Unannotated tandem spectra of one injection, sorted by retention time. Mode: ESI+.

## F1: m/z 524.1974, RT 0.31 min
119.050=5 123.044=10 136.076=70 137.079=7 147.044=8 165.055=85 166.059=8 182.082=100 183.085=11

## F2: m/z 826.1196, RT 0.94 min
188.072=25 189.074=4 205.098=14 622.029=100 623.031=15

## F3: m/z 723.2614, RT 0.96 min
146.060=3 185.042=2 188.072=100 189.076=13 205.098=53 206.101=5 379.094=3 541.156=7

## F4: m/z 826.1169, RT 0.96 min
188.071=26 189.077=3 203.051=9 205.097=15 622.029=100 623.033=19 624.038=3 644.010=4

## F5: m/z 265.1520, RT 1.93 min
117.034=22 134.040=5 135.046=4 145.029=100 146.033=7 149.059=18 177.054=87 178.060=8

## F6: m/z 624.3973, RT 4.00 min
393.970=2 455.988=2 475.994=2 477.989=4 540.006=10 558.016=3 622.029=100

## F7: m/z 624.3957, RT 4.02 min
475.994=2 477.988=4 540.007=11 558.018=3 622.029=100

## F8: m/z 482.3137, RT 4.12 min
320.261=45 321.264=16 479.286=4 482.312=100

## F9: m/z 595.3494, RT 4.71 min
131.050=10 216.139=7 244.134=16 567.353=26 568.363=5 595.348=100

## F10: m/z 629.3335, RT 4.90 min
58.068=3 86.098=1 131.049=8 146.060=1 249.117=3 250.123=5 251.126=1 259.146=2 260.150=1 264.102=1 278.118=10 279.121=1 293.154=1 307.179=1 310.106=2 311.112=1 397.211=1 488.249=1 601.235=1 601.340=10 602.338=4 603.349=2 629.334=100

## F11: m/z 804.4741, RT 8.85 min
124.939=4 142.946=4 146.982=6 184.073=35 185.076=4 208.000=34 229.980=5 437.198=5 461.200=13 462.201=4 575.506=16 576.509=7 599.497=6 619.449=4 621.492=9 717.443=100 718.451=38 719.452=14 720.451=6 745.477=5 804.477=61

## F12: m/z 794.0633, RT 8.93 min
86.097=2 146.983=15 184.074=100 185.078=6 502.332=3 575.503=2 599.507=5 600.507=3 621.485=11 622.489=5 623.497=2 745.480=11 746.479=5 782.568=15 783.578=7 784.573=3

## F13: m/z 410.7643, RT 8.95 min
86.099=5 125.001=8 163.012=10 180.961=6 184.074=10 216.981=6 319.195=18 320.194=5 337.204=100 338.209=17 355.217=13

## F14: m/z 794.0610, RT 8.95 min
146.983=12 184.074=100 185.077=5 502.332=3 599.506=5 600.502=2 621.484=16 622.489=6 745.479=12 746.486=6 782.568=15 783.574=8 784.581=2

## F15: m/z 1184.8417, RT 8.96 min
86.097=2 146.982=7 184.074=100 185.076=3 599.506=3 621.485=9 622.487=4 745.478=18 746.480=8 782.569=53 783.574=19 784.576=5 785.582=2 804.551=68 805.557=30 806.559=8

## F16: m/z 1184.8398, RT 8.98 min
86.098=2 146.982=7 184.074=100 185.079=6 621.485=10 622.489=5 745.481=18 746.487=7 782.570=56 783.576=29 784.574=8 804.551=67 805.555=32 806.557=10

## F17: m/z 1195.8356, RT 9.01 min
86.098=3 146.982=14 184.073=9 198.087=2 502.327=6 503.336=2 599.508=6 600.502=3 621.486=18 622.491=7 745.478=26 746.480=14 747.478=3 783.570=2 802.046=3 804.552=100 805.557=49 806.562=14 807.558=3 1192.821=4 1193.325=2

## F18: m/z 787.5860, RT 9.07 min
125.000=2 184.074=100 185.077=23 186.079=8 783.573=4 784.576=11 785.579=3

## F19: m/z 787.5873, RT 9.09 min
125.000=2 184.074=100 185.077=23 186.079=9 783.573=4 784.576=12 785.578=3

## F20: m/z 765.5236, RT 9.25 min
120.966=6 121.102=3 123.117=6 164.009=17 184.073=9 239.236=7 240.243=4 263.238=4 264.250=3 313.278=5 314.282=3 337.275=3 338.279=5 350.271=4 351.272=4 441.243=3 575.502=24 576.507=57 577.511=100 578.514=17 579.524=4 601.519=11 602.523=3 623.502=21 624.514=6 721.481=10 722.476=5 765.519=11

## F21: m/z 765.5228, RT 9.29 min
81.071=3 95.086=3 109.101=3 120.966=8 164.009=16 184.075=6 239.238=4 240.240=5 263.236=7 264.241=4 313.277=4 314.280=3 337.285=3 338.278=4 339.282=3 350.269=5 351.274=4 575.505=20 576.508=54 577.511=100 578.514=21 601.519=13 602.525=7 623.504=12 624.503=8 721.478=10 722.483=5 765.524=8

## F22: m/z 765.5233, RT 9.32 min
109.099=2 120.966=11 124.120=3 145.998=2 164.009=21 184.074=7 239.235=5 263.236=2 264.241=5 313.276=4 314.272=3 337.272=4 338.276=3 350.264=5 351.266=2 459.249=3 575.505=19 576.506=53 577.510=100 578.512=18 579.519=2 601.522=11 602.525=5 623.503=15 624.508=8 721.472=13 722.488=5 765.522=8

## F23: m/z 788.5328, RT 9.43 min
125.000=3 184.074=100 185.077=29 186.079=16 305.248=2 601.518=21 602.522=10 643.530=2 644.533=6 784.575=6 785.578=8

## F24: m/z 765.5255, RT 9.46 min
95.085=4 120.968=10 123.117=3 137.134=4 164.009=29 184.073=3 239.238=4 240.240=3 263.238=4 313.276=5 314.277=4 337.272=4 338.276=6 350.269=4 351.272=6 575.504=21 576.507=54 577.417=3 577.511=100 578.516=21 601.520=13 602.524=8 623.502=22 624.511=10 625.513=5 721.477=12 722.480=7 765.524=9

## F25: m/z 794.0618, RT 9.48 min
125.001=2 146.982=11 184.074=100 185.076=7 502.324=3 599.504=5 600.505=3 601.519=3 621.486=13 622.492=4 745.475=10 746.481=5 782.571=16 783.575=7 784.572=3

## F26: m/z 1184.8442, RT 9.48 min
146.984=10 184.074=100 185.080=7 599.498=2 621.487=10 622.486=4 745.477=16 746.484=7 782.571=48 783.573=24 784.572=5 804.551=66 805.555=31 806.555=10

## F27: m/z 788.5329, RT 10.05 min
95.087=2 123.118=2 184.074=31 185.076=8 186.079=4 263.238=5 265.254=5 337.272=5 339.289=5 350.270=3 352.287=4 600.509=4 601.519=100 602.522=42 603.529=9 644.535=2 785.577=3

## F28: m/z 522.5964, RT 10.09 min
381.325=5 522.597=100

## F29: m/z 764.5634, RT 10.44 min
146.984=1 184.073=3 208.002=1 350.272=1 561.481=1 575.509=2 576.506=7 577.513=2 583.465=1 584.476=1 707.463=1 708.467=1 761.555=1 762.562=1 764.564=100

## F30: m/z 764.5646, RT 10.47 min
146.983=1 164.009=1 184.074=5 207.999=1 350.271=1 575.503=2 576.508=9 577.508=2 583.466=1 707.458=1 761.541=1 762.564=1 764.565=100

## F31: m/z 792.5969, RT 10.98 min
184.074=1 482.317=1 789.552=1 790.553=1 792.596=100

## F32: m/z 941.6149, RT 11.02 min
307.264=4 685.367=5 941.618=100

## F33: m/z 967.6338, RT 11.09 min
683.371=3 784.490=3 967.636=100

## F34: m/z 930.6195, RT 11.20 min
200.120=3 591.369=4 599.498=4 621.485=3 637.482=3 649.415=5 762.508=18 763.503=8 764.523=4 803.568=9 804.562=3 873.684=5 874.695=4 930.618=100

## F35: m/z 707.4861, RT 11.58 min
639.499=100 640.501=41 641.498=15 705.468=6

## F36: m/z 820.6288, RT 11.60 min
184.074=1 820.628=100

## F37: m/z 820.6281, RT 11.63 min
819.588=2 820.477=3 820.627=100

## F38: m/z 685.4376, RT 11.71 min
683.440=1 685.437=100

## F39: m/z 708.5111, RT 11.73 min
439.207=7 440.208=2 495.187=2 495.268=52 496.273=18 497.271=4 551.328=88 552.330=29 553.334=7 607.392=100 608.396=39 609.400=9 663.341=2 663.454=83 664.454=46 665.464=11 686.467=2 708.517=5

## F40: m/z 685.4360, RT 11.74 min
685.264=1 685.437=100

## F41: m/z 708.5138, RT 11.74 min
383.138=2 439.204=9 440.208=4 495.267=61 496.269=20 497.272=2 551.329=86 552.332=29 553.337=6 607.393=100 608.395=40 609.397=9 663.455=84 664.458=42 665.463=8 708.512=5

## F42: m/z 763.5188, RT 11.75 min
101.072=100 102.074=4 120.966=3 164.007=9 184.074=28 185.078=8 441.236=3 600.515=2 603.539=3 621.484=4 625.525=2 720.468=2 723.493=2 760.580=3 761.507=2

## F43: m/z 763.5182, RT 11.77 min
101.072=100 102.074=4 120.967=5 164.009=11 184.074=34 185.080=9 186.079=3 575.505=2 599.504=4 604.539=2 621.485=3 625.518=2 719.457=3 760.580=3 761.500=2 763.510=8

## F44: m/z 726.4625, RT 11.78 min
685.437=100 686.442=47 687.445=10

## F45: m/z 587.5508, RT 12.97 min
587.550=100

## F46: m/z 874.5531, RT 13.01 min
146.982=25 164.996=3 321.239=5 322.243=3 601.513=6 616.510=3 623.505=26 624.502=8 747.493=30 748.505=16 749.507=4 806.566=100 807.568=50 808.576=14 809.587=4 871.738=50 872.748=31 874.544=5

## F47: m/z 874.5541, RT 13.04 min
86.099=3 146.983=25 184.075=3 321.241=8 601.525=6 615.498=4 623.505=28 624.502=10 625.503=5 747.493=42 748.501=15 749.511=4 804.574=4 806.565=100 807.571=53 808.578=14 809.576=3 871.734=57 872.577=7 872.741=32

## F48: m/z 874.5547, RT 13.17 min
146.983=31 164.995=4 184.074=41 185.071=4 275.973=7 286.997=5 293.977=9 295.973=3 478.335=3 502.332=23 503.332=7 504.348=27 505.340=8 601.520=14 602.524=12 623.501=29 624.502=9 747.493=28 748.497=11 806.566=100 807.570=59 808.574=14 840.508=4 872.712=8

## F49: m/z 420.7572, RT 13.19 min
86.097=30 102.093=14 125.001=46 131.003=26 132.997=12 143.001=16 145.016=11 155.001=17 157.013=14 163.016=56 167.038=13 169.016=23 171.032=13 174.991=26 176.986=22 181.027=21 183.030=14 184.074=100 184.987=13 185.008=17 189.007=44 191.001=20 199.002=14 201.011=14 203.021=25 240.099=14 333.152=12 335.164=21

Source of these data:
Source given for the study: food metagenome
Mass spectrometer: maXis
Preparation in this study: Standard ethanol extraction; C18 reversed-phase UHPLC; Bruker maXis Impact QTOF, positive polarity LC-MS/MS.
Method: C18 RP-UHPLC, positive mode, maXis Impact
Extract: ethanol
Material: taro root
Data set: GFOP - Food - Plate20 fruit/veg
Tags: Global FoodOmics, GFOP, food, fruit, vegetable, metabolome
MassIVE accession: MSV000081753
